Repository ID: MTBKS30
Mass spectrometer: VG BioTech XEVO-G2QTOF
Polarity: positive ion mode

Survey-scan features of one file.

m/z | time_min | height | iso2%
737.666 | 2.86 | 1.1e2 | -
708.175 | 2.87 | 4.2e2 | -
706.161 | 2.87 | 4.0e2 | -
337.092 | 2.87 | 3.4e2 | -
736.656 | 2.87 | 3.3e2 | -
724.189 | 2.87 | 2.8e2 | -
402.571 | 2.87 | 2.3e2 | -
734.646 | 2.87 | 2.0e2 | -
344.112 | 2.87 | 1.9e2 | -
1089.247 | 2.87 | 1.5e2 | -
663.194 | 2.87 | 1.5e2 | -
341.064 | 2.88 | 4.0e2 | -
382.060 | 2.88 | 3.7e2 | -
185.165 | 2.88 | 3.6e2 | -
531.119 | 2.88 | 2.1e2 | -
1417.432 | 2.88 | 1.8e2 | -
383.063 | 2.88 | 1.8e2 | -
734.156 | 2.88 | 1.8e2 | -
296.065 | 2.88 | 1.6e2 | -
169.974 | 2.88 | 1.5e2 | -
339.053 | 2.88 | 1.4e2 | -
535.138 | 2.88 | 1.3e2 | -
487.118 | 2.89 | 3.7e2 | -
130.066 | 2.89 | 2.4e2 | -
724.219 | 2.89 | 1.8e2 | -
531.103 | 2.89 | 1.7e2 | -
1418.360 | 2.89 | 1.5e2 | -
762.123 | 2.89 | 1.3e2 | -
224.131 | 2.89 | 1.1e2 | -
186.955 | 2.90 | 2.8e2 | -
723.173 | 2.90 | 2.8e2 | -
251.135 | 2.90 | 2.7e2 | -
745.134 | 2.90 | 2.5e2 | -
721.159 | 2.90 | 2.4e2 | -
402.069 | 2.90 | 1.9e2 | -
154.993 | 2.90 | 1.5e2 | -
169.087 | 2.90 | 1.4e2 | -
661.186 | 2.90 | 1.2e2 | -
143.038 | 2.91 | 1.9e2 | -
313.072 | 2.91 | 1.3e2 | -
774.236 | 2.95 | 2.4e2 | -
127.075 | 2.95 | 1.7e2 | -
102.015 | 2.95 | 1.1e2 | -
396.133 | 2.96 | 2.4e2 | -
517.120 | 2.96 | 1.9e2 | -
235.142 | 2.96 | 1.8e2 | -
327.101 | 2.97 | 1.9e2 | -
273.070 | 2.97 | 1.4e2 | -
393.066 | 2.97 | 2.9e2 | -
157.049 | 2.97 | 1.8e2 | -
291.081 | 2.97 | 1.5e2 | -
128.945 | 2.97 | 1.5e2 | -
393.050 | 2.97 | 1.4e2 | -
387.149 | 2.98 | 2.9e2 | -
139.037 | 2.98 | 1.9e2 | -
577.164 | 2.98 | 1.5e2 | -
595.177 | 2.99 | 3.2e2 | -
308.090 | 2.99 | 1.8e2 | -
723.172 | 2.99 | 1.4e2 | -
128.950 | 3.00 | 3.8e2 | -
595.155 | 3.00 | 2.7e2 | -
180.102 | 3.00 | 1.9e2 | -
705.190 | 3.00 | 1.3e2 | -
660.173 | 3.00 | 3.0e2 | -
182.985 | 3.00 | 2.7e2 | -
130.048 | 3.00 | 2.5e2 | -
173.106 | 3.00 | 2.3e2 | -
186.956 | 3.00 | 2.1e2 | -
692.176 | 3.00 | 1.9e2 | -
594.254 | 3.00 | 1.3e2 | -
251.137 | 3.00 | 1.1e2 | -
130.008 | 3.01 | 2.5e2 | -
613.203 | 3.01 | 1.2e2 | -
171.992 | 3.02 | 2.5e2 | -
295.062 | 3.02 | 1.3e2 | -
169.977 | 3.02 | 2.6e2 | -
138.053 | 3.02 | 2.1e2 | -
153.128 | 3.02 | 1.4e2 | -
236.076 | 3.02 | 1.3e2 | -
111.985 | 3.02 | 1.2e2 | -
130.158 | 3.03 | 4.2e2 | -
347.127 | 3.03 | 2.9e2 | -
710.177 | 3.03 | 1.4e2 | -
279.138 | 3.03 | 1.2e2 | -
595.165 | 3.03 | 2.0e2 | -
199.985 | 3.03 | 1.4e2 | -
145.064 | 3.04 | 2.8e2 | -
202.953 | 3.04 | 1.8e2 | -
498.012 | 3.05 | 2.9e2 | -
148.057 | 3.05 | 2.0e2 | -
748.151 | 3.05 | 1.4e2 | -
733.167 | 3.05 | 1.3e2 | -
763.097 | 3.08 | 4.0e2 | -
764.116 | 3.08 | 3.1e2 | -
544.141 | 3.08 | 2.8e2 | -
735.151 | 3.08 | 2.3e2 | -
190.058 | 3.08 | 1.8e2 | -
139.039 | 3.08 | 1.5e2 | -
395.068 | 3.10 | 4.2e2 | -
602.085 | 3.10 | 1.3e2 | -
182.056 | 3.10 | 1.3e2 | -
1115.216 | 3.12 | 2.1e2 | -
148.061 | 3.12 | 1.9e2 | -
179.038 | 3.13 | 1.9e2 | -
129.057 | 3.13 | 1.9e2 | -
343.086 | 3.13 | 1.5e2 | -
111.043 | 3.13 | 1.3e2 | -
449.040 | 3.15 | 1.8e2 | -
186.956 | 3.15 | 1.8e2 | -
598.186 | 3.15 | 1.8e2 | -
517.114 | 3.15 | 1.7e2 | -
269.999 | 3.15 | 1.7e2 | -
733.150 | 3.15 | 1.4e2 | -
369.076 | 3.15 | 1.2e2 | -
394.066 | 3.16 | 3.7e2 | -
517.132 | 3.16 | 2.8e2 | -
134.034 | 3.16 | 1.5e2 | -
217.543 | 3.17 | 2.1e2 | -
127.073 | 3.17 | 1.7e2 | -
535.144 | 3.18 | 2.9e2 | -
693.207 | 3.18 | 1.6e2 | -
641.183 | 3.21 | 2.1e2 | -
325.067 | 3.21 | 2.0e2 | -
219.101 | 3.22 | 4.2e2 | -
474.171 | 3.22 | 2.2e2 | -
251.138 | 3.22 | 1.7e2 | -
154.991 | 3.23 | 1.8e2 | -
147.931 | 3.23 | 1.2e2 | -
472.249 | 3.23 | 3.0e2 | -
130.009 | 3.23 | 2.5e2 | -
102.013 | 3.23 | 2.2e2 | -
186.961 | 3.23 | 1.9e2 | -
484.206 | 3.23 | 1.7e2 | -
169.083 | 3.23 | 1.7e2 | -
747.139 | 3.23 | 1.2e2 | -
694.262 | 3.23 | 1.2e2 | -
356.114 | 3.24 | 3.3e2 | -
169.978 | 3.24 | 2.3e2 | -
225.146 | 3.24 | 1.3e2 | -
171.150 | 3.24 | 1.3e2 | -
171.994 | 3.25 | 1.7e2 | -
210.148 | 3.26 | 2.2e2 | -
175.146 | 3.26 | 1.2e2 | -
354.089 | 3.26 | 2.2e2 | -
353.095 | 3.26 | 1.8e2 | -
102.033 | 3.26 | 1.2e2 | -
171.064 | 3.26 | 1.2e2 | -
448.220 | 3.27 | 2.2e2 | -
456.076 | 3.27 | 2.2e2 | -
517.138 | 3.28 | 3.3e2 | -
177.052 | 3.28 | 2.1e2 | -
691.189 | 3.28 | 1.2e2 | -
371.233 | 3.28 | 1.1e2 | -
325.142 | 3.29 | 2.0e2 | -
409.186 | 3.29 | 1.8e2 | -
451.128 | 3.30 | 2.1e2 | -
127.078 | 3.30 | 1.6e2 | -
143.039 | 3.30 | 1.3e2 | -
289.068 | 3.30 | 3.5e2 | -
140.070 | 3.30 | 1.4e2 | -
182.079 | 3.31 | 2.3e2 | -
405.169 | 3.31 | 2.1e2 | -
141.959 | 3.31 | 2.0e2 | -
202.948 | 3.31 | 1.7e2 | -
707.201 | 3.31 | 1.5e2 | -
251.135 | 3.31 | 1.4e2 | -
169.975 | 3.31 | 2.6e2 | -
595.170 | 3.32 | 3.8e2 | -
365.061 | 3.32 | 3.2e2 | -
182.987 | 3.32 | 2.3e2 | -
461.134 | 3.32 | 1.8e2 | -
175.085 | 3.32 | 1.3e2 | -
217.095 | 3.32 | 1.3e2 | -
127.074 | 3.33 | 2.6e2 | -
395.074 | 3.33 | 2.6e2 | -
746.181 | 3.33 | 2.1e2 | -
141.955 | 3.34 | 2.2e2 | -
186.956 | 3.34 | 2.0e2 | -
425.079 | 3.34 | 1.6e2 | -
165.091 | 3.34 | 1.2e2 | -
707.183 | 3.36 | 3.8e2 | -
111.020 | 3.36 | 3.4e2 | -
112.018 | 3.36 | 2.3e2 | -
113.964 | 3.36 | 1.5e2 | -
130.047 | 3.36 | 1.3e2 | -
110.019 | 3.37 | 3.1e2 | -
709.215 | 3.37 | 2.2e2 | -
129.018 | 3.37 | 1.2e2 | -
647.201 | 3.37 | 2.4e2 | -
395.055 | 3.39 | 4.0e2 | -
212.167 | 3.39 | 3.9e2 | -
288.016 | 3.39 | 3.5e2 | -
147.065 | 3.39 | 2.4e2 | -
710.180 | 3.39 | 2.2e2 | -
307.086 | 3.39 | 1.9e2 | -
1116.181 | 3.39 | 1.9e2 | -
551.622 | 3.39 | 1.8e2 | -
707.198 | 3.40 | 4.2e2 | -
736.152 | 3.40 | 3.6e2 | -
394.067 | 3.40 | 3.2e2 | -
